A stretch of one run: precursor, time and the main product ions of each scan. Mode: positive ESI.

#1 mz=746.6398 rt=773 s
746.647, int 9
609.580, int 5
606.613, int 13
605.607, int 32
604.596, int 27
603.595, int 42
602.576, int 5
575.565, int 4
399.381, int 5
390.315, int 8
361.306, int 27
339.322, int 7
337.299, int 7
308.322, int 6
306.305, int 6
295.263, int 4
292.330, int 7
287.259, int 5
269.246, int 8
265.279, int 5
263.262, int 9
247.264, int 7
208.113, int 5
185.093, int 13
184.090, int 100
165.178, int 7
163.167, int 5
162.058, int 4
157.119, int 5
156.872, int 4
151.165, int 6
149.146, int 12
135.096, int 4
105.083, int 5
95.097, int 5
86.926, int 5

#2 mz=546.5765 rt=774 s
543.738, int 3
543.464, int 5
529.586, int 3
528.561, int 4
516.570, int 3
510.083, int 3
496.052, int 3
370.289, int 3
292.328, int 3
284.324, int 4
282.311, int 3
281.290, int 11
280.289, int 16
265.294, int 3
264.292, int 12
264.264, int 5
264.187, int 3
264.044, int 3
263.279, int 12
262.277, int 100
260.801, int 5
252.299, int 3
251.279, int 5
250.275, int 7
236.261, int 3
234.241, int 3
210.214, int 4
164.162, int 3
149.143, int 3
138.107, int 4
135.131, int 4
121.078, int 3
107.102, int 3
102.137, int 3
95.095, int 3
49.957, int 4

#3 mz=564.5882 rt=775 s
547.580, int 1
546.573, int 5
528.560, int 2
290.310, int 2
284.321, int 2
282.304, int 2
281.292, int 4
280.289, int 18
265.296, int 3
264.292, int 12
263.280, int 23
262.278, int 100
252.291, int 1
251.279, int 3
250.276, int 12

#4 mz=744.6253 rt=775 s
606.606, int 6
605.602, int 17
604.596, int 22
603.589, int 71
602.583, int 15
601.573, int 14
571.075, int 4
518.908, int 4
473.469, int 4
420.285, int 4
415.259, int 3
361.308, int 4
337.318, int 3
308.324, int 7
273.209, int 3
265.275, int 5
259.308, int 4
249.281, int 4
247.261, int 5
186.097, int 6
185.090, int 7
184.090, int 100
183.191, int 3
175.162, int 4
169.213, int 4
141.140, int 3
135.127, int 3
127.125, int 4
125.007, int 3
123.127, int 6
109.110, int 6
107.094, int 4
101.115, int 3
98.993, int 3
97.111, int 6
93.075, int 4

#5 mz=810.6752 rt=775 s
808.671, int 2
808.422, int 2
748.563, int 2
747.595, int 2
661.662, int 3
627.586, int 5
602.649, int 2
540.276, int 3
504.406, int 6
467.286, int 2
457.204, int 3
409.378, int 2
355.340, int 3
339.318, int 3
320.999, int 4
297.987, int 2
246.258, int 2
196.094, int 2
185.094, int 12
184.091, int 100
168.126, int 3
147.005, int 3
145.116, int 4
125.012, int 5
60.937, int 4

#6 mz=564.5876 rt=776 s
546.578, int 3
529.575, int 1
528.560, int 1
517.563, int 1
290.310, int 2
284.320, int 3
283.309, int 2
282.305, int 8
281.294, int 4
280.289, int 21
266.302, int 2
265.295, int 9
264.292, int 32
263.279, int 21
262.277, int 100
252.290, int 6
251.280, int 2
250.275, int 16
237.262, int 1
236.257, int 1
191.199, int 1
109.110, int 1
107.095, int 1
96.085, int 1

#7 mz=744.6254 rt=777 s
742.639, int 9
664.088, int 7
606.605, int 11
605.602, int 29
604.594, int 39
603.590, int 100
602.579, int 10
601.578, int 15
529.549, int 6
480.397, int 7
477.773, int 6
455.360, int 5
361.306, int 6
339.316, int 13
319.255, int 7
308.318, int 13
306.300, int 6
265.278, int 23
263.261, int 7
248.271, int 5
247.264, int 11
186.097, int 9
185.092, int 9
184.914, int 5
184.090, int 96
165.179, int 8
137.146, int 5
135.128, int 12
125.009, int 5
124.022, int 5
123.929, int 6
123.094, int 5
121.112, int 5
111.126, int 5
110.118, int 5
109.113, int 16

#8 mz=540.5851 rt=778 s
540.586, int 6
538.677, int 4
524.578, int 9
523.575, int 34
522.572, int 96
521.561, int 3
512.357, int 3
505.561, int 6
504.559, int 10
503.005, int 3
409.401, int 2
345.970, int 3
303.333, int 3
302.333, int 15
285.326, int 10
284.320, int 100
282.304, int 13
267.311, int 8
266.309, int 55
265.295, int 23
264.293, int 94
262.274, int 4
261.891, int 3
257.291, int 10
256.286, int 68
255.310, int 4
254.307, int 10
253.297, int 7
252.289, int 9
249.282, int 4
240.288, int 3
221.247, int 3
179.193, int 3
138.147, int 4
123.127, int 5
95.093, int 4

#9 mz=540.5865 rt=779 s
540.583, int 5
525.586, int 2
524.576, int 6
523.578, int 38
522.575, int 100
522.492, int 2
519.298, int 2
505.561, int 7
504.562, int 14
303.338, int 5
302.334, int 17
286.326, int 4
285.323, int 20
284.321, int 98
282.306, int 4
281.291, int 2
280.290, int 4
267.311, int 13
266.309, int 68
265.296, int 7
264.292, int 30
258.298, int 4
257.293, int 10
256.287, int 66
255.307, int 4
254.308, int 14
252.295, int 4
249.286, int 2
240.289, int 4
238.271, int 2
123.128, int 3
109.112, int 7
102.101, int 2
97.107, int 2
95.093, int 5
62.914, int 2

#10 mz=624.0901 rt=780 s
624.092, int 4
622.088, int 100
622.006, int 2
558.070, int 6
541.061, int 3
540.058, int 16
520.043, int 2
479.036, int 4
478.035, int 7
476.042, int 4
458.024, int 2
456.033, int 4
416.012, int 3
414.017, int 3
396.002, int 1
394.007, int 5
372.002, int 3
351.991, int 3
349.994, int 2
331.988, int 2
329.988, int 2
309.987, int 2
299.279, int 1
292.950, int 1
290.948, int 2
290.035, int 2
289.970, int 1
287.971, int 1
274.962, int 1
271.015, int 2
269.965, int 2
269.012, int 2
265.966, int 1
247.959, int 2
245.963, int 2
208.987, int 1

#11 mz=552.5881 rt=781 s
550.680, int 2
534.575, int 13
516.566, int 5
465.441, int 3
298.332, int 2
297.327, int 5
296.323, int 31
283.354, int 2
283.307, int 9
282.305, int 11
281.350, int 2
280.317, int 5
279.315, int 24
278.310, int 100
270.299, int 3
267.314, int 3
266.308, int 9
265.951, int 3
265.295, int 25
264.294, int 78
252.294, int 8
251.281, int 2
250.276, int 8
247.268, int 2
240.260, int 2
238.278, int 2
224.253, int 2
201.143, int 2
183.813, int 2
172.091, int 2
149.147, int 2
114.073, int 2
107.094, int 2
93.077, int 2
70.005, int 2
64.051, int 2

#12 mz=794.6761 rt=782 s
792.665, int 6
735.562, int 5
653.611, int 23
650.599, int 8
647.475, int 6
611.549, int 6
607.644, int 8
606.601, int 8
605.627, int 7
599.556, int 6
540.305, int 6
508.439, int 5
507.426, int 5
503.390, int 6
502.387, int 5
492.407, int 5
477.571, int 7
382.038, int 5
356.328, int 5
354.233, int 9
341.336, int 9
321.039, int 6
188.026, int 7
185.145, int 10
185.085, int 7
184.090, int 100
166.904, int 8
153.139, int 8
146.995, int 11
137.142, int 10
135.132, int 14
133.112, int 7
127.016, int 7
125.009, int 10
120.973, int 8
104.113, int 7

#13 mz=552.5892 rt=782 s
535.578, int 2
534.577, int 5
516.564, int 2
505.573, int 1
504.565, int 2
297.323, int 2
296.322, int 9
284.313, int 1
283.309, int 5
282.306, int 19
280.323, int 2
279.315, int 8
278.311, int 35
271.316, int 1
270.306, int 2
269.292, int 1
268.286, int 2
267.310, int 2
266.307, int 5
265.297, int 20
264.294, int 100
261.289, int 1
257.274, int 1
254.298, int 1
253.299, int 2
252.293, int 13
251.278, int 3
250.277, int 12
247.266, int 2
238.275, int 1
236.263, int 3
216.782, int 2
112.093, int 1
111.146, int 1
95.095, int 1
93.078, int 1

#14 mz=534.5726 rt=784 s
534.573, int 8
532.436, int 3
531.548, int 4
504.569, int 4
347.313, int 3
296.318, int 4
285.844, int 4
282.305, int 9
280.325, int 4
280.282, int 6
278.846, int 4
278.310, int 30
270.319, int 4
266.310, int 4
266.297, int 3
265.294, int 24
264.291, int 100
262.273, int 4
254.272, int 4
253.288, int 8
252.290, int 13
251.905, int 3
250.278, int 14
239.159, int 3
238.279, int 4
236.265, int 10
225.238, int 4
224.261, int 3
223.217, int 4
190.878, int 4
140.055, int 4
135.128, int 3
109.110, int 9
96.091, int 6
95.094, int 5
73.085, int 4

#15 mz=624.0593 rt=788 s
624.060, int 7
622.164, int 3
622.057, int 100
621.926, int 1
603.043, int 1
558.165, int 1
558.041, int 6
541.038, int 2
540.027, int 14
496.015, int 1
479.005, int 2
478.011, int 5
476.017, int 3
458.003, int 1
456.006, int 5
415.990, int 2
413.995, int 4
393.985, int 4
391.993, int 2
371.990, int 2
333.962, int 1
331.968, int 2
329.968, int 1
311.960, int 1
292.936, int 1
290.017, int 2
289.988, int 1
287.959, int 1
285.964, int 1
270.936, int 1
269.948, int 2
267.956, int 2
248.933, int 1
228.915, int 2
168.009, int 2
125.996, int 2

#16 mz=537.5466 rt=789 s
535.335, int 13
529.557, int 3
520.533, int 3
519.550, int 3
502.515, int 3
409.188, int 3
359.291, int 4
323.239, int 3
301.310, int 3
300.318, int 7
299.314, int 30
297.294, int 3
284.293, int 5
283.287, int 20
283.169, int 7
282.995, int 3
282.285, int 100
281.300, int 26
278.160, int 3
271.278, int 4
265.279, int 6
264.273, int 34
256.272, int 3
254.253, int 6
253.316, int 3
252.274, int 3
251.727, int 4
240.263, int 4
233.192, int 3
223.024, int 3
196.133, int 3
186.994, int 3
175.145, int 3
170.094, int 3
140.116, int 3
121.100, int 2

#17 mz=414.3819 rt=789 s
414.382, int 100
412.343, int 7
411.483, int 9
399.356, int 11
397.221, int 8
394.109, int 5
392.808, int 7
371.216, int 6
356.072, int 8
325.160, int 6
307.174, int 6
302.274, int 10
298.275, int 7
291.183, int 7
284.211, int 7
257.111, int 5
244.168, int 8
220.095, int 11
215.258, int 8
207.121, int 7
205.009, int 9
203.041, int 7
199.003, int 8
184.075, int 8
179.146, int 7
177.095, int 8
165.102, int 7
152.080, int 9
127.076, int 8
125.005, int 7

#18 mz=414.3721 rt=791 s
414.373, int 100
412.482, int 6
411.300, int 8
411.151, int 7
399.346, int 8
399.135, int 5
398.365, int 7
396.827, int 9
391.838, int 10
373.216, int 6
358.160, int 11
329.280, int 6
315.136, int 6
296.831, int 11
275.970, int 5
264.320, int 5
259.808, int 24
243.063, int 5
238.127, int 6
235.133, int 7
231.015, int 8
194.198, int 5
185.094, int 8
184.070, int 9
183.015, int 6
177.159, int 7
172.144, int 8
172.108, int 9
170.962, int 8
151.001, int 6
129.068, int 8
128.978, int 6
115.056, int 11
110.099, int 7
105.988, int 6
102.091, int 9

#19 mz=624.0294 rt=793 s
624.032, int 3
622.513, int 1
622.027, int 100
558.014, int 4
541.005, int 4
540.005, int 14
538.020, int 2
478.983, int 2
477.988, int 8
476.046, int 2
475.990, int 4
457.977, int 3
455.984, int 5
415.971, int 4
413.974, int 1
395.965, int 2
394.052, int 1
393.963, int 7
371.973, int 2
353.951, int 1
352.038, int 1
332.938, int 2
331.953, int 3
329.951, int 2
312.006, int 1
310.022, int 1
307.061, int 1
292.931, int 2
291.941, int 3
290.929, int 2
289.943, int 2
269.933, int 2
249.991, int 2
246.926, int 2
245.934, int 2
186.959, int 2

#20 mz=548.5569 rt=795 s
548.552, int 15
546.561, int 12
546.484, int 8
519.564, int 7
506.538, int 7
504.549, int 7
494.035, int 11
462.952, int 7
435.211, int 10
432.350, int 8
403.234, int 10
393.979, int 8
310.328, int 7
294.035, int 9
293.317, int 12
292.309, int 15
287.166, int 8
285.313, int 9
284.292, int 8
283.289, int 8
282.292, int 9
280.312, int 8
266.289, int 10
265.279, int 7
264.275, int 100
254.284, int 8
252.277, int 9
247.211, int 7
237.124, int 7
236.251, int 7
227.135, int 10
197.007, int 11
180.112, int 10
149.136, int 7
138.068, int 8
137.061, int 10

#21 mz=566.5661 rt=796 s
550.565, int 2
549.565, int 3
548.646, int 2
548.560, int 5
530.551, int 1
519.550, int 2
518.541, int 1
311.320, int 2
310.320, int 3
293.311, int 4
292.308, int 16
284.302, int 4
283.290, int 5
282.287, int 17
282.106, int 1
280.309, int 3
266.281, int 2
265.280, int 19
264.277, int 100
254.255, int 2
253.280, int 1
252.275, int 18
250.261, int 1
237.247, int 1
236.244, int 11
109.104, int 1
97.992, int 1
95.086, int 2

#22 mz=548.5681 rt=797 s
548.570, int 7
546.420, int 10
545.468, int 5
545.383, int 8
531.578, int 3
530.551, int 6
518.562, int 5
518.535, int 4
334.316, int 4
319.313, int 3
312.332, int 4
310.324, int 5
293.311, int 6
292.312, int 13
284.309, int 3
283.287, int 3
282.293, int 20
280.308, int 8
273.204, int 5
267.198, int 3
267.010, int 3
266.287, int 7
265.286, int 33
264.281, int 100
256.264, int 3
255.266, int 5
253.282, int 5
252.277, int 10
236.248, int 18
203.211, int 3
197.153, int 4
169.216, int 5
158.993, int 5
151.175, int 5
149.137, int 3
55.057, int 3

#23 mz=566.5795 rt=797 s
549.571, int 2
548.567, int 4
530.554, int 3
518.557, int 2
310.323, int 4
294.319, int 1
293.318, int 6
292.314, int 17
284.306, int 2
283.294, int 2
282.293, int 21
280.317, int 1
266.287, int 3
265.285, int 28
264.282, int 100
254.259, int 4
253.283, int 2
252.281, int 15
238.254, int 1
237.253, int 2
236.248, int 18
225.254, int 2
224.248, int 2

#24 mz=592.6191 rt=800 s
589.448, int 2
576.620, int 3
575.610, int 3
574.607, int 6
558.593, int 2
557.596, int 2
544.819, int 2
544.592, int 2
336.366, int 2
312.344, int 2
308.327, int 2
290.321, int 2
281.289, int 3
280.285, int 14
264.941, int 2
264.284, int 6
263.279, int 22
262.274, int 100
251.276, int 3
250.899, int 2
250.274, int 8
249.254, int 2
242.141, int 1
235.109, int 2
209.205, int 2
208.054, int 2
205.022, int 2
182.797, int 2
175.157, int 2
167.170, int 2
150.149, int 2
149.147, int 2
121.110, int 2
109.110, int 4
94.993, int 2
62.913, int 2

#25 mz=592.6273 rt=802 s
590.508, int 2
575.620, int 5
574.613, int 5
556.613, int 5
484.775, int 2
335.269, int 3
312.357, int 5
310.346, int 2
293.335, int 3
292.334, int 2
284.201, int 2
282.302, int 4
281.290, int 3
280.849, int 3
280.292, int 19
269.711, int 2
266.304, int 2
265.298, int 3
264.927, int 3
264.298, int 7
263.285, int 24
262.321, int 3
262.279, int 100
254.880, int 2
254.272, int 7
252.292, int 2
250.281, int 11
240.031, int 2
236.262, int 3
179.198, int 3
133.116, int 3
123.136, int 3
122.911, int 2
110.101, int 3
107.096, int 2
80.936, int 3

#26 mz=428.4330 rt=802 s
428.432, int 100
426.418, int 3
413.472, int 5
412.421, int 4
402.394, int 2
384.259, int 3
383.227, int 4
354.292, int 2
347.052, int 3
337.683, int 3
321.348, int 3
291.934, int 3
288.254, int 3
273.995, int 3
261.209, int 4
245.224, int 4
244.190, int 4
235.049, int 4
231.920, int 4
225.072, int 3
219.161, int 3
216.149, int 3
189.021, int 3
188.123, int 3
176.003, int 3
165.109, int 4
153.146, int 4
151.086, int 3
149.142, int 3
145.120, int 4
145.080, int 5
136.105, int 5
124.066, int 5
115.066, int 5
102.136, int 4
73.085, int 2

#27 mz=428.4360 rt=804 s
428.436, int 100
426.667, int 7
426.167, int 5
414.401, int 7
409.446, int 5
389.231, int 5
383.226, int 6
371.847, int 7
369.275, int 5
354.325, int 5
347.251, int 6
341.863, int 7
317.280, int 5
290.158, int 4
272.007, int 5
258.229, int 8
246.216, int 6
245.185, int 5
233.180, int 11
205.139, int 7
193.142, int 7
187.021, int 5
177.114, int 6
174.144, int 6
165.113, int 10
159.010, int 6
134.116, int 8
127.128, int 10
123.092, int 6

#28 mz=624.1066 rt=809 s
624.104, int 2
622.185, int 5
622.101, int 100
619.760, int 2
610.599, int 2
558.086, int 5
541.075, int 2
540.071, int 12
494.055, int 2
478.048, int 4
476.046, int 5
456.042, int 3
414.028, int 4
412.061, int 2
408.755, int 2
395.016, int 2
394.017, int 7
351.998, int 3
349.719, int 2
330.036, int 2
330.004, int 2
297.013, int 2
290.966, int 2
290.048, int 2
289.977, int 3
267.969, int 2
250.056, int 2
232.949, int 2
229.949, int 2
225.014, int 2
204.988, int 2
187.030, int 2
167.957, int 3
131.965, int 2
127.012, int 2
126.003, int 4

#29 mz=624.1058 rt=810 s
622.253, int 2
622.102, int 100
559.112, int 3
558.079, int 9
541.080, int 4
540.069, int 15
496.063, int 2
494.062, int 3
479.035, int 3
478.045, int 8
477.050, int 2
476.044, int 4
465.716, int 2
456.041, int 6
416.018, int 5
414.020, int 3
394.012, int 6
353.990, int 3
352.000, int 4
350.990, int 3
331.992, int 4
329.997, int 2
311.980, int 3
309.980, int 2
292.974, int 2
290.958, int 3
289.982, int 6
274.120, int 3
249.962, int 2
249.013, int 3
227.954, int 2
215.004, int 2
167.985, int 3
148.974, int 2
109.117, int 3
67.915, int 2

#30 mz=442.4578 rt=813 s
442.456, int 100
440.462, int 10
399.232, int 9
362.078, int 9
353.232, int 8
322.244, int 10
302.923, int 12
288.295, int 10
246.209, int 11
245.205, int 11
199.095, int 10
191.197, int 10
191.096, int 8
108.092, int 13

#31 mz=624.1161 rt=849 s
622.110, int 100
621.495, int 6
602.108, int 5
567.938, int 6
559.102, int 6
558.093, int 17
545.500, int 6
541.094, int 6
478.053, int 11
456.049, int 10
433.244, int 9
417.939, int 7
396.067, int 7
394.030, int 6
392.024, int 8
354.985, int 5
353.000, int 7
352.007, int 9
350.977, int 5
350.011, int 7
332.001, int 9
327.050, int 7
311.976, int 6
309.982, int 6
300.146, int 7
290.965, int 5
287.976, int 16
254.955, int 5
245.964, int 7
227.148, int 7
204.993, int 6
191.204, int 7
184.094, int 6
170.984, int 6
133.098, int 7
113.072, int 7

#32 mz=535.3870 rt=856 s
535.387, int 100
533.389, int 4
488.360, int 7
453.851, int 8
451.102, int 11
450.271, int 12
441.364, int 10
409.228, int 10
363.832, int 9
359.265, int 11
277.158, int 12
271.183, int 7
262.284, int 14
214.105, int 10
183.083, int 10
157.104, int 11

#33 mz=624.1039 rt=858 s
624.113, int 4
622.184, int 6
622.104, int 100
619.205, int 5
604.683, int 4
593.424, int 4
558.083, int 6
542.066, int 5
541.083, int 5
540.067, int 17
496.061, int 5
495.977, int 4
478.045, int 8
458.041, int 8
456.062, int 6
414.026, int 8
412.044, int 5
402.823, int 6
397.047, int 4
392.016, int 4
359.247, int 5
330.028, int 6
311.968, int 5
291.983, int 4
289.978, int 4
287.983, int 4
286.970, int 6
282.316, int 9
265.300, int 5
264.300, int 26
252.301, int 5
246.022, int 5
245.966, int 5
245.934, int 5
230.766, int 4
126.006, int 4

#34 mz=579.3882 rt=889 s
579.386, int 100
577.432, int 4
577.345, int 7
577.125, int 7
569.044, int 13
551.470, int 10
493.286, int 11
453.219, int 6
445.201, int 7
251.201, int 7
227.130, int 13
200.114, int 13
183.104, int 11

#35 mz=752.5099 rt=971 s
612.512, int 14
466.298, int 10
393.267, int 13
392.265, int 38
364.259, int 10
363.254, int 15
362.255, int 19
361.250, int 100
330.298, int 10
330.252, int 13
312.308, int 14
307.277, int 13
295.298, int 10
294.293, int 21
287.217, int 11
269.210, int 16
243.196, int 9
216.176, int 10
209.884, int 9
203.165, int 15
201.147, int 16
177.154, int 9
161.118, int 11
157.094, int 10
149.120, int 13
147.106, int 12
143.077, int 11
134.087, int 9
133.090, int 9
129.050, int 10
121.054, int 11
119.073, int 26
117.061, int 10
109.092, int 11
105.063, int 17
95.082, int 10

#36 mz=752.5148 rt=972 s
613.512, int 5
612.503, int 5
611.502, int 9
466.297, int 7
393.278, int 9
392.266, int 31
389.280, int 5
362.254, int 22
361.251, int 100
330.258, int 5
307.281, int 15
294.299, int 9
289.269, int 5
269.208, int 8
266.261, int 6
227.163, int 4
203.166, int 19
197.103, int 4
189.155, int 5
189.113, int 5
176.138, int 6
171.105, int 6
149.122, int 5
147.107, int 7
143.078, int 4
137.126, int 5
137.087, int 5
135.110, int 4
133.096, int 4
131.077, int 6
121.094, int 7
119.079, int 6
117.065, int 8
109.095, int 8
107.078, int 5
95.078, int 7

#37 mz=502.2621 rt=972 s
393.252, int 9
364.271, int 8
363.330, int 9
362.291, int 10
362.256, int 14
361.253, int 100
330.254, int 9
270.238, int 8
269.208, int 8
203.166, int 29
189.153, int 8
185.123, int 11
177.150, int 8
175.131, int 12
171.108, int 10
158.094, int 12
157.090, int 11
149.122, int 9
148.113, int 8
147.102, int 11
145.090, int 10
135.072, int 13
133.095, int 8
131.078, int 12
129.062, int 11
129.046, int 21
123.072, int 8
122.059, int 7
121.114, int 10
119.080, int 16
109.096, int 18
107.077, int 8
105.066, int 8
101.051, int 9
95.083, int 9
91.047, int 8

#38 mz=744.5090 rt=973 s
606.509, int 2
605.507, int 15
604.599, int 3
604.500, int 35
603.498, int 100
602.498, int 2
601.490, int 2
342.293, int 2
341.317, int 2
341.286, int 3
339.264, int 4
337.256, int 4
310.289, int 2
308.273, int 3
307.266, int 2
306.259, int 7
267.251, int 5
266.238, int 2
265.235, int 5
264.221, int 3
263.220, int 6
245.209, int 2
191.165, int 2
185.090, int 2
184.062, int 22
153.118, int 3
151.137, int 2
149.121, int 2
137.124, int 3
124.112, int 2
121.093, int 3
113.089, int 2
111.108, int 5
109.148, int 2
109.095, int 3
95.079, int 2

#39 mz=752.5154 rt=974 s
613.512, int 4
612.507, int 6
611.504, int 10
551.467, int 3
466.300, int 4
393.271, int 6
392.270, int 29
389.283, int 4
362.255, int 27
361.253, int 100
330.261, int 4
312.307, int 3
308.285, int 5
307.280, int 15
295.302, int 3
294.297, int 12
289.273, int 4
287.221, int 4
269.210, int 7
203.167, int 13
175.135, int 7
173.121, int 4
171.107, int 4
161.122, int 4
157.093, int 3
146.971, int 5
145.091, int 3
135.109, int 4
133.094, int 6
131.077, int 5
129.048, int 5
121.094, int 4
119.079, int 8
107.078, int 3
105.063, int 3
91.046, int 4

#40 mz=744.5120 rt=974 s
606.510, int 4
605.508, int 17
604.502, int 36
603.500, int 100
602.482, int 2
601.482, int 3
600.496, int 2
481.288, int 2
341.282, int 2
339.310, int 2
339.269, int 4
337.256, int 2
320.256, int 2
309.278, int 2
308.279, int 2
306.263, int 5
268.251, int 2
267.249, int 4
265.235, int 4
263.223, int 3
247.227, int 3
245.212, int 2
195.123, int 2
185.063, int 4
184.062, int 57
154.998, int 2
149.122, int 3
135.108, int 4
133.097, int 2
124.994, int 3
123.108, int 3
119.075, int 2
111.110, int 3
109.093, int 3
107.079, int 2
95.080, int 2

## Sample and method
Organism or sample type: Homo sapiens
MS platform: maXis
Study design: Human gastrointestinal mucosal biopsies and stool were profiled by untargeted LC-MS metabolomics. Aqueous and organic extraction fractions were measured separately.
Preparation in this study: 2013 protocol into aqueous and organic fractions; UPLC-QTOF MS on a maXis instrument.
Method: organic extract, maXis
Material: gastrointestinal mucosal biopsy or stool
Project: Human dataset
